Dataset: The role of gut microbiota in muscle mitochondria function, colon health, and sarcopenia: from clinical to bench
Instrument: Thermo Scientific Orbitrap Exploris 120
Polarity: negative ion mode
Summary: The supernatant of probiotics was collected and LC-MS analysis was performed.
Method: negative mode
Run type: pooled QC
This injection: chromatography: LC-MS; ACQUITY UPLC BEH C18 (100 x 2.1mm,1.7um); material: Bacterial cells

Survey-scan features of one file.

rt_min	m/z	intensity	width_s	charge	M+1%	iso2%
1.41	358.1	2.0e6	7	-	-	-
1.41	271.2	1.4e6	12	-	-	-
1.41	437.2	8.8e5	5	-	-	-
1.41	365.1	8.5e5	13	-	-	-
1.41	376.2	7.8e5	7	-	-	-
1.41	367.1	7.3e5	9	-	-	-
1.41	295.1	6.2e5	6	-	-	-
1.41	251.0	5.6e5	5	-	-	-
1.41	290.1	5.6e5	5	-	-	-
1.41	392.2	5.3e5	7	-	-	-
1.41	289.1	4.0e5	8	-	-	-
1.41	439.2	3.1e5	4	-	-	-
1.41	841.4	2.9e5	7	-	-	-
1.41	275.1	2.6e5	5	-	-	-
1.41	206.0	2.3e5	3	-	-	-
1.41	321.1	2.3e5	6	-	-	-
1.43	197.0	2.2e6	11	-	-	-
1.43	360.1	8.1e5	6	-	-	-
1.43	422.1	6.1e5	5	-	-	-
1.43	378.2	5.1e5	7	-	-	-
1.43	96.9	4.4e5	11	-	-	-
1.43	528.3	3.9e5	6	-	-	-
1.43	175.0	2.1e5	5	-	-	-
1.44	177.0	1.9e6	10	-	-	-
1.45	326.1	2.0e6	7	-	-	-
1.45	237.1	1.4e6	9	-	-	-
1.45	414.1	9.9e5	7	-	-	-
1.47	394.1	1.4e6	6	-	-	-
1.47	266.1	1.2e6	6	1	20	-
1.47	75.5	1.1e6	6	-	-	-
1.47	544.3	9.2e5	3	-	-	-
1.47	541.2	8.7e5	6	-	-	-
1.47	270.1	7.3e5	9	-	-	-
1.47	157.0	5.7e5	7	-	-	-
1.47	274.1	3.4e5	7	-	-	-
1.47	76.0	3.3e5	5	-	-	-
1.47	253.0	3.3e5	9	-	-	-
1.48	94.9	2.4e6	17	-	-	-
1.48	108.9	6.4e5	9	-	-	-
1.48	357.0	4.2e5	11	-	-	-
1.48	359.1	3.5e5	9	-	-	-
1.48	293.1	3.4e5	10	-	-	-
1.49	1013.4	3.1e5	5	-	-	-
1.50	286.1	8.1e5	5	-	-	-
1.50	146.0	5.5e5	11	-	-	-
1.50	180.1	3.3e5	10	-	-	-
1.50	179.1	3.2e5	9	-	-	-
1.50	1014.0	3.2e5	7	-	-	-
1.50	205.1	3.0e5	5	-	-	-
1.51	242.0	2.6e6	5	-	-	-
1.51	168.1	2.2e6	7	-	-	-
1.51	322.1	1.2e6	5	-	-	-
1.51	131.0	8.3e5	8	-	-	-
1.51	183.0	8.2e5	10	-	-	-
1.51	204.1	4.9e5	5	-	-	-
1.51	324.1	4.8e5	5	-	-	-
1.51	114.0	3.7e5	3	-	-	-
1.51	125.0	2.8e5	10	-	-	-
1.52	229.0	2.5e6	4	-	-	-
1.52	301.1	2.0e6	5	-	-	-
1.52	231.0	6.2e5	11	-	-	-
1.52	297.1	4.9e5	5	-	-	-
1.52	945.0	4.6e5	10	-	-	-
1.52	838.7	4.4e5	2	-	-	-
1.52	943.0	4.3e5	2	-	-	-
1.52	429.1	3.9e5	5	-	-	-
1.52	351.1	3.4e5	11	-	-	-
1.52	175.0	3.4e5	4	-	-	-
1.52	891.4	3.3e5	3	-	-	-
1.52	1050.0	3.1e5	8	1	66	-
1.52	836.6	2.7e5	3	-	-	-
1.52	696.0	2.5e5	9	-	-	-
1.54	335.1	7.5e5	5	-	-	-
1.54	981.3	5.8e5	8	-	-	-
1.54	980.0	5.1e5	9	-	-	-
1.54	1016.7	4.9e5	5	-	-	-
1.54	982.7	4.7e5	3	-	-	-
1.54	944.5	4.7e5	3	-	-	-
1.54	1051.4	3.3e5	7	1	33	-
1.54	1033.0	2.0e5	4	-	-	-
1.55	946.5	3.1e5	7	-	-	-
1.55	839.0	2.8e5	7	-	-	-
1.55	877.2	2.3e5	3	-	-	-
1.55	1105.0	2.1e5	4	-	-	-
1.55	1079.4	1.9e5	2	-	-	-
1.55	497.7	1.7e5	7	-	-	-
1.55	903.3	1.5e5	6	-	-	-
1.55	1048.7	1.1e5	5	-	-	-
1.56	875.3	2.0e5	6	-	-	-
1.56	499.0	1.8e5	8	-	-	-
1.56	787.0	1.3e5	5	-	-	-
1.56	765.3	1.3e5	7	-	-	-
1.56	642.3	1.1e5	5	-	-	-
1.56	920.0	1.1e5	5	-	-	-
1.56	910.0	1.0e5	5	-	-	-
1.56	1143.3	7.5e4	4	-	-	-
1.57	980.7	4.3e5	7	-	-	-
1.57	265.1	3.4e5	5	-	-	-
1.57	694.7	3.0e5	8	-	-	-
1.57	840.0	3.0e5	9	-	-	-
